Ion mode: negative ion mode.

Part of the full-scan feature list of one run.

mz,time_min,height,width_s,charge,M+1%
727.384,52.54,6.6e3,816,-,-
643.299,52.64,1.3e3,15,-,-
599.273,52.89,1.5e3,12,-,-
555.246,52.94,8.0e3,16,1,36
511.256,52.94,2.1e3,16,-,-
629.283,53.41,1.3e3,12,-,-
380.129,53.52,1.7e3,791,-,-
555.246,54.02,1.2e3,15,-,-
1136.666,54.48,1.6e3,793,-,-
1265.988,54.54,1.5e3,773,-,-
160.957,54.64,4.7e3,93,-,-
1106.543,54.64,3.3e3,12,-,-
710.264,54.73,1.4e3,640,-,-
394.976,54.78,1.2e4,20,1,7
703.300,54.92,1.2e3,17,1,38
678.400,55.48,1.4e3,197,-,-
221.963,55.78,1.3e3,245,-,-
462.911,55.88,5.2e3,641,1,15
348.920,55.88,4.0e3,805,1,11
460.914,55.88,3.9e3,774,1,18
590.055,55.88,3.2e3,795,-,-
440.929,55.88,2.9e3,775,1,19
592.052,55.88,2.0e3,780,1,31
549.259,55.88,2.0e3,191,1,40
668.254,55.88,1.8e3,792,-,-
160.957,55.93,5.4e3,83,-,-
568.073,55.93,4.7e3,800,-,-
162.954,55.93,3.5e3,279,-,-
438.932,55.93,2.2e3,782,1,25
219.966,55.93,1.8e3,216,-,-
207.060,56.07,4.2e3,767,-,-
174.052,56.07,1.3e3,84,-,-
987.522,56.17,2.1e3,15,1,41
407.266,56.17,1.2e3,196,-,-
453.272,56.33,4.9e3,269,1,20
375.294,56.33,3.1e3,196,-,-
1099.686,56.57,2.9e3,789,-,-
1041.644,56.57,2.8e3,647,-,-
126.021,56.66,4.5e3,7,-,-
224.043,56.71,4.4e3,23,-,-
267.053,56.74,4.7e3,17,-,-
195.045,56.76,9.8e3,22,-,-
374.993,56.76,7.7e3,17,-,-
346.992,56.76,5.8e3,19,-,-
491.029,56.78,1.1e4,17,-,-
617.063,56.78,5.7e3,10,-,-
267.050,56.78,5.6e3,14,-,-
457.994,56.78,5.6e3,14,-,-
1124.199,56.81,1.3e4,13,1,72
126.022,56.81,1.0e4,17,-,-
823.096,56.81,9.1e3,16,-,-
403.041,56.81,7.1e3,23,-,-
331.004,56.81,5.8e3,17,-,-
156.536,56.81,4.4e3,20,-,-
635.065,56.83,1.2e4,14,-,-
305.040,56.83,8.6e3,16,-,-
420.990,56.83,6.7e3,16,-,-
902.129,56.85,1.2e4,13,1,73
1097.394,56.85,9.0e3,22,-,-
535.180,56.85,4.9e3,8,-,-
220.959,56.87,1.4e4,47,-,-
680.062,56.87,1.2e4,16,-,-
224.048,56.87,1.1e4,17,-,-
412.996,56.87,1.0e4,19,-,-
267.076,56.87,6.1e3,13,-,-
535.112,56.87,5.1e3,13,-,-
535.173,56.90,3.7e3,13,-,-
728.388,57.05,2.8e3,583,-,-
835.360,57.12,1.9e3,703,-,-
329.700,57.12,1.6e3,738,-,-
364.893,57.16,1.4e3,228,-,-
447.135,57.20,3.9e3,17,-,-
225.062,57.20,1.3e3,199,-,-
266.965,57.34,1.4e3,151,-,-
416.908,57.44,1.4e3,388,-,-
220.959,57.48,1.2e4,565,1,9
394.108,57.48,5.7e3,332,-,-
438.932,57.48,1.5e3,318,-,-
380.129,57.68,1.6e3,551,-,-
1214.686,57.73,2.1e3,733,-,-
1265.990,57.73,1.4e3,361,-,-
322.124,57.92,1.7e3,583,-,-
478.061,57.92,1.7e3,461,-,-
437.667,57.92,1.5e3,485,-,-
877.336,57.97,4.3e3,680,-,-
162.954,57.97,3.6e3,183,-,-
1135.665,57.97,2.1e3,456,-,-
572.850,57.97,1.3e3,306,-,-
349.106,58.02,4.1e3,813,-,-
697.214,58.02,2.8e3,577,-,-
450.263,58.16,1.9e3,82,-,-
1148.702,58.36,2.4e3,511,-,-
387.287,58.46,2.0e3,15,-,-
1165.994,58.46,1.6e3,336,-,-
348.921,58.80,3.4e3,489,-,-
440.929,58.85,1.9e3,296,-,-
736.357,58.85,1.6e3,12,-,-
1213.682,59.21,3.0e3,753,-,-
219.966,59.21,1.6e3,315,-,-
568.074,59.25,3.6e3,519,-,-
299.093,59.30,2.0e3,14,-,-
1136.667,59.44,1.4e3,402,-,-
160.957,59.59,5.2e3,166,-,-
1137.541,59.64,3.5e3,12,1,58
160.957,59.74,4.9e3,31,-,-
1319.659,60.05,1.6e3,517,-,-
580.949,60.16,3.0e3,19,-,-
190.489,60.16,1.8e3,13,-,-
727.385,60.36,5.4e3,892,-,-
360.276,60.50,1.3e4,12,1,19
534.241,60.50,3.9e3,15,-,-
536.237,60.50,2.7e3,9,-,-
663.382,60.50,2.3e3,12,-,-
660.400,60.60,1.4e4,2071,-,-
293.180,61.01,5.9e3,15,1,18
450.264,61.01,4.3e3,48,-,-
431.172,61.06,2.1e3,15,-,-
593.275,61.32,1.2e4,15,1,24
160.957,61.32,5.8e3,206,-,-
1145.624,61.42,1.4e3,33,-,-
281.082,61.56,7.3e3,14,-,-
789.355,61.61,2.8e3,14,1,30
675.361,61.61,2.1e3,11,-,-
1042.649,61.61,1.8e3,716,-,-
1215.690,61.70,1.8e3,20,-,-
293.176,61.74,6.3e3,14,-,-
361.164,61.74,1.4e3,14,-,-
751.415,61.79,1.7e3,61,1,54
1321.659,62.18,1.3e3,556,-,-
518.254,62.48,5.8e3,15,1,22
721.369,62.54,5.3e3,15,-,-
362.292,62.59,5.7e3,12,-,-
536.257,62.59,1.7e3,12,-,-
507.389,62.59,1.6e3,15,-,-
207.060,62.69,4.8e3,319,-,-
681.300,62.95,1.1e4,15,1,31
520.218,63.05,2.7e3,531,1,34
1100.692,63.46,2.6e3,737,-,-
542.251,63.60,1.2e4,13,1,23
277.218,63.60,6.1e3,13,-,-
694.234,63.60,3.7e3,13,-,-
237.132,63.60,3.6e3,13,-,-
716.216,63.60,2.4e3,13,-,-
696.231,63.60,2.2e3,13,-,-
823.375,63.60,1.3e3,10,-,-
604.223,63.60,1.2e3,11,-,-
610.239,63.64,2.5e3,13,-,-
417.229,63.68,1.5e4,14,1,26
485.217,63.68,1.6e3,14,-,-
577.271,63.73,2.2e3,11,-,-
630.947,63.87,5.3e3,15,-,-
215.488,63.87,2.6e3,15,-,-
608.965,63.87,1.6e3,12,-,-
335.052,63.92,3.4e3,15,-,-
162.954,64.17,3.9e3,140,-,-
431.185,64.17,1.6e3,14,-,-
595.279,64.26,1.9e3,160,-,-
723.384,64.36,4.9e3,11,1,32
392.978,64.41,1.4e3,17,-,-
663.280,64.46,2.7e3,15,-,-
542.252,64.50,2.0e3,12,-,-
417.230,64.60,3.2e3,15,-,-
1065.557,64.81,4.5e3,12,1,62
459.204,65.35,6.1e3,12,1,20
789.503,65.35,3.3e3,15,1,51
633.169,65.35,1.7e3,12,-,-
162.954,65.45,3.8e3,105,1,9
521.260,65.60,4.0e3,290,-,-
542.252,65.75,2.5e3,14,-,-
433.237,65.75,2.0e3,14,-,-
588.258,65.80,1.3e3,20,-,-
1099.689,65.84,2.9e3,1049,-,-
933.513,66.08,2.5e3,15,-,-
452.280,66.22,2.7e3,55,-,-
295.123,66.22,1.4e3,226,-,-
505.259,66.27,4.5e3,17,1,29
804.510,66.27,2.9e3,458,-,-
162.954,66.66,3.9e3,14,-,-
680.944,66.84,4.1e3,14,-,-
240.486,66.84,3.0e3,11,-,-
272.485,66.84,1.9e3,14,-,-
875.265,66.84,1.8e3,20,-,-
160.325,66.84,1.5e3,9,-,-
612.956,66.84,1.3e3,9,-,-
562.317,66.84,1.3e3,39,-,-
658.962,66.84,1.2e3,14,-,-
847.375,66.87,1.9e3,14,-,-
280.984,66.87,1.3e3,34,-,-
238.140,66.91,1.4e4,14,2,22
953.571,66.91,1.3e4,11,1,47
718.233,66.91,9.8e3,14,1,34
696.251,66.91,9.7e3,14,1,30
612.256,66.91,9.5e3,16,1,27
884.556,66.91,6.5e3,16,1,57
806.578,66.91,6.5e3,14,1,51
158.761,66.91,6.3e3,14,3,20
162.954,66.91,3.9e3,68,-,-
606.238,66.91,3.9e3,14,1,28
975.552,66.91,3.8e3,11,-,-
584.210,66.91,2.8e3,11,-,-
534.238,66.91,2.7e3,14,-,-
680.243,66.91,2.4e3,14,1,19
272.134,66.91,1.7e3,14,-,-
786.220,66.91,1.7e3,14,-,-
630.206,66.91,1.5e3,16,-,-
952.544,66.91,1.3e3,11,-,-
586.208,66.91,1.3e3,9,-,-
874.566,66.91,1.3e3,14,-,-
590.273,66.91,1.3e3,14,-,-
825.393,66.95,3.9e3,14,1,46
674.227,66.95,1.6e3,12,-,-
443.282,67.07,2.3e3,555,-,-
559.314,67.26,1.1e4,14,1,29
333.136,67.40,2.2e3,11,-,-
595.445,67.40,1.5e3,11,-,-
442.974,67.44,2.4e3,16,-,-
699.384,67.53,2.2e3,14,1,40
478.295,67.63,5.1e3,48,-,-
517.302,67.63,1.5e3,445,-,-
805.513,67.72,1.7e3,316,-,-
479.299,67.76,1.5e3,46,-,-
698.293,67.85,2.4e3,18,1,36
552.288,67.85,2.0e3,23,1,33
220.959,67.90,1.2e4,91,-,-
630.305,67.90,1.2e4,23,1,28
736.283,67.90,6.7e3,23,1,29
502.296,67.90,5.6e3,23,1,24
281.159,67.90,3.7e3,18,2,20
187.441,67.90,1.6e3,18,-,-
277.218,67.90,1.3e3,21,-,-
544.268,67.94,1.1e4,15,1,28
279.234,67.94,4.2e3,15,-,-
238.140,67.94,3.3e3,13,-,-
806.579,67.94,2.6e3,15,1,47
718.233,67.94,2.5e3,15,1,30
696.250,67.94,2.4e3,13,1,26
884.557,67.94,1.9e3,15,-,-
892.617,67.94,1.8e3,15,1,56
865.425,67.94,1.6e3,23,1,44
158.761,67.94,1.6e3,13,-,-
612.256,67.98,2.4e3,18,-,-
559.314,68.02,4.0e3,13,1,28
275.169,68.02,3.1e3,15,-,-
498.932,68.02,1.6e3,15,-,-
690.403,68.02,1.5e3,26,-,-
553.253,68.02,1.4e3,497,-,-
221.963,68.02,1.3e3,297,-,-
571.292,68.43,9.1e3,17,1,26
394.297,68.47,1.7e3,11,-,-
162.954,68.52,4.1e3,116,-,-
275.169,68.61,6.6e3,14,-,-
498.932,68.70,1.3e4,14,-,-
321.211,68.70,4.2e3,14,-,-
452.280,68.89,2.4e3,125,-,-
478.296,68.98,5.4e3,44,1,33
672.392,68.98,1.6e3,14,-,-
315.255,69.07,6.8e3,19,1,17
275.169,69.07,2.6e3,16,-,-
402.360,69.21,8.4e3,139,-,-
470.348,69.30,1.3e3,129,-,-
730.942,69.34,2.9e3,14,-,-
297.484,69.34,2.3e3,14,-,-
550.976,69.34,1.6e3,14,-,-
265.485,69.39,3.6e3,14,-,-
176.991,69.39,1.6e3,14,-,-
662.955,69.39,1.2e3,14,-,-
576.325,69.44,1.3e3,136,-,-
403.363,69.53,2.1e3,141,-,-
562.317,69.57,1.0e4,29,1,30
275.169,69.57,8.1e3,16,1,14
630.305,69.57,1.5e3,29,1,40
551.256,69.66,7.8e3,1090,-,-
376.298,69.71,5.8e3,582,-,-
311.169,69.71,2.6e3,31,-,-
187.648,69.75,1.5e3,326,-,-
160.957,69.79,6.6e3,200,-,-
555.286,69.83,2.2e3,15,-,-
829.585,70.04,1.3e3,170,-,-
492.971,70.17,1.9e3,15,-,-
277.145,70.17,1.8e3,10,-,-
690.402,70.21,1.7e3,10,-,-
705.592,70.21,1.5e3,87,-,-
828.581,70.26,2.3e3,360,-,-
875.469,70.26,1.5e3,15,-,-
507.274,70.30,1.1e4,15,1,28
575.262,70.30,1.2e3,15,-,-
454.276,70.38,7.6e3,702,-,-
561.331,70.47,1.4e3,15,-,-
309.175,70.51,1.3e4,13,1,14
804.572,70.51,2.1e3,479,-,-
279.164,70.55,2.7e3,13,-,-
311.169,70.98,3.1e3,15,-,-
226.637,71.02,1.8e3,590,-,-
187.648,71.02,1.4e3,172,-,-
160.957,71.18,5.8e3,24,-,-
606.380,71.18,2.4e3,112,-,-
676.423,71.23,5.1e3,17,1,33
666.402,71.23,1.7e3,31,-,-
384.936,71.43,1.8e3,273,-,-
455.269,71.47,2.9e3,578,1,29
803.568,71.51,7.8e3,560,-,-
730.958,71.51,1.3e3,35,-,-
322.482,71.54,1.6e3,11,-,-
290.483,71.58,3.4e3,14,-,-
520.268,71.58,2.5e3,18,-,-
255.233,71.58,1.3e3,14,-,-
780.937,71.62,2.0e3,16,-,-
330.981,71.66,1.7e3,102,-,-
353.201,71.69,1.2e4,14,1,16
870.553,71.69,2.4e3,630,-,-
295.229,71.73,1.2e3,10,-,-
478.296,71.81,1.9e3,22,-,-
573.132,71.85,2.1e3,13,-,-
692.418,71.98,4.7e3,15,1,47
424.923,72.06,1.3e3,75,-,-
421.228,72.10,4.2e3,12,-,-
397.228,72.30,1.1e4,12,1,19
221.963,72.30,1.5e3,231,-,-
325.185,72.34,5.5e3,16,1,19
389.256,72.34,4.4e3,412,-,-
404.339,72.34,1.9e3,20,-,-
408.271,72.41,5.5e3,440,-,-
637.144,72.41,3.6e3,14,-,-
589.247,72.41,2.0e3,414,-,-
542.969,72.60,1.2e3,18,-,-
777.357,72.63,2.1e3,13,-,-
663.363,72.63,1.9e3,13,-,-
883.334,72.63,1.5e3,9,-,-
441.254,72.67,6.8e3,14,-,-
726.033,72.67,1.4e3,58,-,-
408.263,72.75,1.9e3,352,-,-
552.066,72.79,1.7e3,132,-,-
674.407,72.83,1.2e4,18,1,36
485.280,72.86,5.3e3,11,-,-
701.157,72.86,3.8e3,16,1,20
695.226,72.86,2.0e3,257,-,-
742.395,72.86,1.3e3,14,-,-
207.060,72.90,5.5e3,628,-,-
529.307,73.01,2.6e3,11,-,-
451.310,73.05,1.2e3,63,-,-
323.191,73.13,3.5e3,11,-,-
579.396,73.17,1.5e3,14,-,-
617.360,73.17,1.3e3,14,-,-
1132.863,73.17,1.3e3,27,-,-
871.192,73.17,1.3e3,18,-,-
824.367,73.17,1.2e3,75,-,-
409.264,73.24,2.3e3,363,-,-
631.230,73.24,1.4e3,130,-,-
765.171,73.27,2.7e3,23,-,-
573.132,73.31,1.4e3,11,-,-
947.528,73.35,4.0e3,41,1,49
637.144,73.35,3.6e3,41,1,16
315.483,73.46,2.0e3,19,-,-
276.921,73.46,1.8e3,274,-,-
650.970,73.46,1.6e3,23,-,-
347.482,73.46,1.2e3,9,-,-
830.932,73.50,1.5e3,19,-,-
325.185,73.58,3.7e3,12,-,-
787.317,73.58,1.2e3,13,-,-
583.173,73.70,1.3e3,156,-,-
521.260,73.73,5.0e3,535,-,-
757.382,73.73,2.4e3,260,-,-
829.184,73.73,2.2e3,20,-,-
517.183,73.73,1.4e3,107,-,-
433.237,73.80,1.8e3,24,-,-
162.954,73.84,4.8e3,276,-,-
702.161,73.84,1.3e3,32,-,-
467.234,73.88,2.0e3,269,-,-
461.918,73.95,1.3e3,117,-,-
450.318,73.99,3.1e3,435,-,-
701.158,74.02,5.5e3,36,-,-
629.234,74.06,6.4e3,340,-,-
485.043,74.06,5.0e3,12,-,-
367.217,74.06,4.2e3,10,-,-
349.206,74.06,3.6e3,10,-,-
756.379,74.10,4.8e3,344,-,-
443.244,74.10,2.5e3,260,-,-
1136.670,74.15,1.2e3,100,-,-
763.214,74.15,1.2e3,58,1,57
627.238,74.19,1.0e4,417,-,-
248.961,74.19,8.3e3,395,-,-
490.913,74.19,1.3e3,322,-,-
765.171,74.29,6.1e3,29,1,31
203.634,74.29,1.6e3,400,-,-
515.185,74.33,1.8e3,195,1,41
628.241,74.36,3.2e3,294,-,-
630.237,74.36,2.5e3,259,-,-
303.201,74.36,2.3e3,11,-,-
339.201,74.47,4.1e3,22,-,-
566.347,74.51,1.9e3,256,-,-
347.173,74.51,1.7e3,11,-,-
483.274,74.54,1.3e3,20,-,-
829.185,74.58,5.2e3,22,1,27
411.244,74.58,3.7e3,9,-,-
651.414,74.58,1.8e3,20,1,38
527.292,74.76,9.3e3,916,-,-
893.198,74.76,4.9e3,19,1,26
637.144,74.76,1.5e3,19,-,-
672.337,74.76,1.4e3,10,-,-
303.201,74.86,3.8e3,10,-,-
